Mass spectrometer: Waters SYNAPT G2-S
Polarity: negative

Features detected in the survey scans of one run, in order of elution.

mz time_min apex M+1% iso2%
497.236 4.42 6.0e2 - -
455.189 4.50 1.4e3 - -
255.159 4.50 5.4e2 - -
453.136 4.56 2.1e3 - -
471.183 4.56 2.1e3 - -
281.102 4.56 1.9e3 - -
399.108 4.56 1.6e3 - -
209.118 4.56 1.4e3 - -
453.169 4.56 8.0e2 - -
318.137 4.56 7.0e2 - -
102.957 4.56 2.8e2 - -
443.190 4.64 1.6e3 - -
225.112 4.64 1.6e3 - -
387.183 4.64 1.4e3 - -
427.178 4.64 9.3e2 - -
405.117 4.64 8.8e2 - -
289.164 4.64 8.4e2 - -
199.134 4.64 8.3e2 - -
411.122 4.64 7.7e2 - -
157.014 4.64 7.1e2 - -
477.231 4.64 2.5e2 - -
334.132 4.70 1.8e3 - -
423.165 4.70 1.8e3 - -
443.131 4.70 1.5e3 - -
398.163 4.70 3.1e2 - -
111.010 4.70 3.1e2 - -
395.110 4.70 2.9e2 - -
447.126 4.78 1.5e3 - -
277.165 4.78 9.5e2 - -
435.221 4.78 3.1e2 - -
231.123 4.83 2.1e3 - -
383.133 4.83 1.9e3 24 -
359.079 4.83 1.8e3 - -
285.170 4.83 9.3e2 - -
563.131 4.83 9.1e2 - -
457.170 4.83 3.4e2 - -
445.170 4.89 8.7e2 - -
345.101 4.89 6.8e2 - -
485.071 4.97 1.8e3 35 23
449.201 4.97 1.7e3 - -
495.220 4.97 1.6e3 - -
367.138 4.97 1.3e3 - -
512.058 4.97 7.9e2 - -
405.110 4.97 7.7e2 - -
497.093 4.97 7.1e2 - -
417.174 4.97 4.1e2 - -
262.111 5.03 8.3e2 - -
146.961 5.03 6.2e2 - -
287.150 5.03 5.4e2 - -
333.191 5.03 4.5e2 - -
377.084 5.11 1.5e3 - -
183.102 5.11 1.4e3 - -
269.101 5.11 9.6e2 - -
195.913 5.11 9.5e2 - -
277.105 5.11 2.4e2 - -
137.097 5.17 1.9e3 - -
281.150 5.17 1.8e3 - -
478.215 5.17 1.3e3 - -
357.097 5.17 3.3e2 - -
497.161 5.17 2.3e2 - -
199.940 5.17 1.9e2 - -
447.185 5.25 1.0e3 - -
501.192 5.25 9.0e2 - -
521.120 5.25 2.6e2 - -
480.114 5.30 1.5e3 - -
455.152 5.30 1.4e3 - -
181.123 5.30 9.4e2 - -
239.128 5.30 7.4e2 - -
447.164 5.30 4.7e2 - -
387.238 5.30 4.0e2 - -
347.169 5.36 1.6e3 - -
413.216 5.36 1.3e3 - -
401.079 5.36 1.0e3 - -
331.115 5.36 5.6e2 - -
384.935 5.36 4.7e2 - -
207.930 5.36 4.5e2 - -
239.091 5.44 1.7e3 - -
248.960 5.44 1.3e3 - -
149.061 5.44 1.1e3 - -
130.966 5.44 1.1e3 - -
274.111 5.44 1.0e3 - -
263.004 5.44 8.3e2 - -
289.885 5.44 5.6e2 - -
243.880 5.44 4.4e2 - -
167.918 5.44 3.1e2 - -
397.113 5.50 1.5e3 - -
271.154 5.50 1.4e3 - -
235.926 5.50 1.2e3 - -
101.941 5.50 8.1e2 - -
507.147 5.50 7.7e2 - -
180.973 5.50 7.2e2 - -
242.941 5.50 5.4e2 - -
153.092 5.58 2.0e3 - -
145.931 5.58 1.8e3 13 -
497.202 5.58 1.6e3 25 -
481.243 5.58 1.6e3 - -
281.150 5.58 1.6e3 - -
239.903 5.58 1.5e3 - -
361.185 5.58 8.5e2 - -
427.119 5.58 7.5e2 - -
151.923 5.58 6.9e2 - -
316.947 5.58 6.1e2 - -
242.944 5.58 5.7e2 - -
254.916 5.58 3.1e2 - -
100.934 5.58 2.7e2 - -
274.885 5.58 2.5e2 - -
320.152 5.64 1.7e3 - -
347.206 5.64 8.1e2 - -
397.858 5.64 3.2e2 - -
310.931 5.64 3.2e2 - -
304.914 5.64 2.9e2 - -
442.168 5.72 1.5e3 - -
301.039 5.72 1.3e3 - -
283.050 5.72 7.4e2 - -
344.019 5.72 7.4e2 - -
385.169 5.77 1.9e3 33 -
451.122 5.77 1.4e3 - -
493.165 5.77 1.2e3 - -
419.184 5.83 1.9e3 - -
423.127 5.83 1.8e3 - -
399.164 5.83 1.8e3 - -
289.067 5.83 1.4e3 - -
453.137 5.83 1.3e3 - -
207.102 5.83 1.2e3 - -
247.095 5.83 6.6e2 - -
356.116 5.83 4.7e2 - -
317.196 5.91 1.1e3 - -
515.212 5.91 8.3e2 - -
405.177 5.91 8.1e2 - -
275.091 5.91 4.4e2 - -
157.013 5.91 3.7e2 - -
391.160 5.97 1.9e3 - -
471.183 5.97 1.7e3 - -
313.125 5.97 9.8e2 - -
429.138 6.05 1.8e3 - -
531.279 6.05 1.8e3 - -
483.183 6.05 1.5e3 - -
449.237 6.05 1.2e3 - -
349.150 6.05 1.2e3 - -
272.150 6.05 1.1e3 - -
231.553 6.05 5.0e2 - -
141.092 6.11 1.3e3 - -
745.222 6.11 1.2e3 - -
238.078 6.11 1.2e3 - -
237.113 6.11 1.1e3 - -
336.148 6.11 1.1e3 - -
444.195 6.11 1.1e3 - -
395.189 6.11 1.0e3 - -
479.151 6.19 2.0e3 - -
297.133 6.19 1.7e3 - -
249.113 6.19 1.3e3 - -
457.168 6.19 9.4e2 - -
407.227 6.19 4.7e2 - -
430.215 6.25 1.9e3 - -
211.097 6.25 1.7e3 - -
497.237 6.25 1.6e3 - -
357.191 6.25 7.2e2 - -
360.183 6.31 1.8e3 - -
459.186 6.31 1.4e3 - -
473.201 6.31 1.3e3 - -
177.092 6.31 1.2e3 - -
423.165 6.31 9.0e2 - -
360.147 6.31 5.6e2 - -
593.256 6.39 1.7e3 - -
415.159 6.39 1.7e3 - -
257.175 6.39 1.7e3 - -
285.170 6.39 1.6e3 - -
476.221 6.39 1.2e3 - -
359.206 6.39 1.2e3 - -
395.132 6.39 1.1e3 - -
485.200 6.39 8.7e2 - -
299.149 6.39 7.8e2 - -
549.287 6.39 6.4e2 - -
299.186 6.45 2.0e3 - -
325.165 6.45 1.9e3 - -
297.170 6.45 1.7e3 - -
347.172 6.45 1.3e3 - -
362.161 6.45 1.2e3 - -
348.183 6.45 1.0e3 - -
547.274 6.45 8.8e2 - -
255.123 6.53 2.1e3 - -
525.232 6.53 2.0e3 - -
501.230 6.53 1.7e3 - -
291.121 6.53 1.6e3 - -
276.127 6.53 1.5e3 - -
279.122 6.53 1.4e3 - -
229.144 6.53 1.3e3 - -
287.185 6.53 1.3e3 - -
489.232 6.53 1.3e3 - -
209.118 6.53 1.2e3 - -
532.286 6.53 1.1e3 - -
475.254 6.53 8.7e2 - -
286.165 6.59 1.9e3 - -
531.279 6.59 1.9e3 - -
367.175 6.59 1.1e3 - -
505.205 6.59 1.1e3 - -
487.217 6.59 9.0e2 - -
327.217 6.59 9.0e2 - -
439.232 6.59 7.7e2 - -
517.263 6.59 6.4e2 - -
103.004 6.67 1.8e3 - -
301.165 6.67 1.7e3 - -
545.261 6.67 1.3e3 - -
459.201 6.67 1.2e3 - -
157.014 6.67 1.1e3 - -
373.185 6.67 1.0e3 - -
530.296 6.67 9.8e2 - -
237.149 6.67 9.7e2 - -
279.159 6.67 8.4e2 - -
504.251 6.67 8.1e2 - -
281.175 6.67 7.6e2 - -
307.154 6.67 7.3e2 - -
485.237 6.73 2.1e3 - -
247.095 6.73 1.9e3 - -
385.222 6.73 7.0e2 - -
211.134 6.79 1.6e3 - -
315.180 6.79 1.6e3 - -
373.259 6.79 9.5e2 - -
280.621 6.79 9.3e2 - -
283.191 6.79 7.7e2 - -
501.268 6.87 1.2e3 47 -
349.200 6.87 1.2e3 - -
453.247 6.87 1.0e3 - -
311.186 6.87 9.4e2 - -
239.165 6.87 8.9e2 - -
485.273 6.87 8.7e2 - -
309.171 6.87 7.2e2 - -
130.966 6.87 4.9e2 - -
445.206 6.93 1.8e3 - -
339.181 6.93 1.5e3 - -
225.068 6.93 1.3e3 - -
325.202 6.93 1.3e3 - -
330.136 6.93 1.3e3 - -
369.227 6.93 1.2e3 - -
445.232 6.93 1.1e3 - -
503.284 6.93 1.0e3 - -
371.243 6.93 9.1e2 - -
553.262 6.93 8.8e2 - -
441.248 6.93 8.2e2 - -
241.180 6.93 8.2e2 - -
261.111 6.93 8.0e2 - -
283.153 6.93 7.7e2 - -
425.215 6.93 4.9e2 - -
401.217 7.01 2.0e3 - -
473.238 7.01 2.0e3 - -
513.230 7.01 1.3e3 - -
329.195 7.01 6.8e2 - -
417.247 7.01 6.7e2 - -
499.252 7.07 1.7e3 - -
517.297 7.07 1.5e3 - -
379.192 7.07 1.5e3 - -
402.194 7.07 1.5e3 - -
455.263 7.07 1.2e3 - -
427.231 7.07 1.2e3 - -
453.209 7.07 1.0e3 - -
479.263 7.07 7.8e2 - -
167.144 7.07 4.4e2 - -
449.130 7.15 1.4e3 - -
341.195 7.15 1.3e3 - -
207.139 7.15 8.2e2 - -
399.182 7.15 6.5e2 - -
279.159 7.15 5.9e2 - -
314.199 7.15 5.7e2 - -
531.313 7.15 4.2e2 - -
313.201 7.21 1.1e3 - -
543.278 7.21 6.6e2 - -
393.228 7.21 5.9e2 - -
339.217 7.21 5.8e2 - -
529.299 7.21 5.7e2 - -
364.214 7.21 5.4e2 - -
505.300 7.21 4.9e2 - -
297.205 7.21 4.0e2 - -
355.248 7.27 1.9e3 - -
433.243 7.27 1.6e3 26 -
471.111 7.27 1.5e3 - -
535.251 7.27 1.4e3 - -
539.285 7.27 1.2e3 - -
471.224 7.27 8.8e2 - -
349.202 7.27 5.7e2 - -
457.243 7.35 2.0e3 - -
503.321 7.35 1.9e3 34 -
447.220 7.35 1.8e3 - -
465.210 7.35 1.8e3 - -
304.158 7.35 1.5e3 - -
353.232 7.35 1.5e3 - -
481.279 7.35 1.3e3 34 -
431.264 7.35 7.6e2 - -
357.191 7.35 6.9e2 - -
513.305 7.35 4.7e2 - -
303.195 7.41 1.4e3 - -
467.225 7.41 1.3e3 - -
469.242 7.41 1.2e3 - -
469.279 7.41 1.0e3 - -
501.305 7.41 8.9e2 - -
237.149 7.41 6.6e2 - -
341.231 7.41 3.8e2 - -
335.184 7.41 3.6e2 - -
345.190 7.49 1.5e3 - -
611.173 7.49 1.3e3 - -
457.279 7.49 7.3e2 - -
433.279 7.49 7.0e2 - -
328.160 7.49 6.8e2 - -
101.941 7.49 3.4e2 - -
209.155 7.54 1.3e3 - -
353.200 7.54 1.2e3 - -
459.259 7.54 9.7e2 - -
359.209 7.54 8.4e2 - -
361.186 7.54 7.0e2 - -
445.279 7.54 6.0e2 - -
351.218 7.54 5.9e2 - -
371.206 7.54 5.6e2 - -
291.160 7.54 4.7e2 - -
600.224 7.54 2.8e2 - -
294.179 7.54 2.3e2 - -
505.335 7.62 8.0e2 - -
225.068 7.62 7.1e2 - -
483.295 7.62 6.5e2 - -
461.273 7.62 5.9e2 - -
593.365 7.62 5.6e2 - -
351.180 7.62 5.5e2 - -
235.168 7.62 2.0e2 - -
447.258 7.68 1.7e3 43 -
381.227 7.68 1.7e3 - -
535.251 7.68 1.2e3 - -
277.143 7.68 1.1e3 - -
471.295 7.68 6.4e2 26 -
309.205 7.68 5.1e2 - -
211.170 7.68 3.9e2 - -
279.613 7.74 1.7e3 41 -
473.273 7.74 1.3e3 - -
257.176 7.74 9.8e2 - -
221.153 7.74 5.8e2 - -
275.024 7.74 2.4e2 - -
242.944 7.74 2.3e2 - -
409.185 7.82 1.5e3 - -
425.254 7.82 6.9e2 - -
441.172 7.82 6.6e2 - -
383.207 7.82 6.5e2 - -
176.895 7.82 2.7e2 - -
485.306 7.82 2.6e2 - -
235.926 7.82 2.4e2 - -
497.309 7.82 1.8e2 - -
194.905 7.88 1.9e3 - -
315.253 7.88 1.7e3 - -
395.242 7.88 3.7e2 - -
239.902 7.88 3.0e2 - -
411.200 8.01 1.9e3 - -
256.846 8.01 3.1e2 - -
145.931 8.01 3.1e2 - -
246.575 8.01 2.4e2 - -
393.171 8.09 1.4e3 33 -
174.864 8.09 3.0e2 - -
240.910 8.09 3.0e2 - -
150.915 8.15 5.7e2 - -
183.013 8.15 3.2e2 - -
166.910 8.15 1.9e2 - -
330.879 8.15 1.7e2 - -
361.166 8.21 4.2e2 - -
441.251 8.28 8.2e2 - -
285.206 8.28 3.0e2 - -
187.941 8.28 2.2e2 - -
200.859 8.28 1.6e2 - -
311.222 8.34 3.8e2 - -
306.918 8.34 2.0e2 - -
192.929 8.42 4.8e2 - -
271.064 8.48 1.4e3 - -
485.276 8.48 7.2e2 - -
118.932 8.48 4.6e2 - -
260.916 8.48 3.2e2 - -
333.136 8.48 1.4e2 - -
313.238 8.56 3.4e2 - -
478.845 8.56 1.8e2 - -
135.971 8.56 1.6e2 - -
337.184 8.56 1.4e2 - -
213.013 8.61 3.1e2 - -
437.216 8.61 2.6e2 - -
327.188 8.67 5.3e2 - -
340.202 8.75 8.8e2 - -
266.150 8.75 4.4e2 - -
196.906 8.75 1.7e2 - -
316.872 8.75 1.6e2 - -
267.142 8.81 1.4e2 - -
297.243 8.89 2.0e3 - -
371.242 8.89 8.3e2 - -
343.248 8.89 6.3e2 - -
295.227 8.89 4.1e2 - -
315.253 8.94 6.4e2 - -
309.173 9.02 5.8e2 - -
279.162 9.02 4.0e2 - -
321.210 9.02 3.4e2 - -
395.245 9.02 3.2e2 - -
128.929 9.02 1.9e2 - -
338.860 9.02 1.7e2 - -
407.187 9.02 1.4e2 - -
473.281 9.08 6.8e2 50 -
600.850 9.08 2.2e2 - -
546.837 9.14 3.4e2 - -
179.055 9.14 2.8e2 - -
464.876 9.14 2.1e2 - -
102.949 9.22 5.3e2 - -
